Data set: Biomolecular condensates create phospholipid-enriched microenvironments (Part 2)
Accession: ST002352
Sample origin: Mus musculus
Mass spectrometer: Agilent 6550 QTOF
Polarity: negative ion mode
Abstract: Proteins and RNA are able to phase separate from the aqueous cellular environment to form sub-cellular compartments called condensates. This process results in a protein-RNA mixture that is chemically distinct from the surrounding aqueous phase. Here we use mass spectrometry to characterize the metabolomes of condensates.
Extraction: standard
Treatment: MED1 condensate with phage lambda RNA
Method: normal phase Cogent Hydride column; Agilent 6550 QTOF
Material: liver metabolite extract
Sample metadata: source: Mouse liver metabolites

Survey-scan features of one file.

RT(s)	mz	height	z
702	192.962	4.2e4	-
702	179.945	2.3e4	-
703	292.941	3.3e4	-
703	224.948	2.7e4	-
703	177.949	2.0e4	-
705	244.954	3.4e4	-
706	522.783	1.8e4	-
707	404.847	2.6e4	-
708	318.859	5.2e4	-
708	442.810	3.5e4	-
708	102.975	3.4e4	-
709	564.795	4.8e4	1
709	380.848	4.3e4	-
709	160.935	1.5e4	-
710	324.873	5.0e4	-
710	562.799	3.3e4	1
710	298.879	2.7e4	-
710	426.851	2.3e4	-
710	1034.992	1.8e4	-
711	378.852	3.7e4	-
711	424.855	3.5e4	-
711	724.740	1.8e4	-
712	300.875	4.6e4	-
712	260.914	4.4e4	-
712	321.881	4.2e4	-
712	422.860	2.1e4	-
712	246.947	2.1e4	-
712	346.878	1.9e4	-
713	241.907	3.1e4	-
713	440.814	2.2e4	-
713	323.877	2.0e4	-
713	644.767	1.6e4	-
713	239.912	1.4e4	-
714	366.883	1.9e4	-
714	518.791	1.6e4	-
714	520.787	1.5e4	-
715	642.772	2.0e4	-
715	640.776	1.7e4	-
716	622.766	2.1e4	-
716	255.233	1.6e4	-
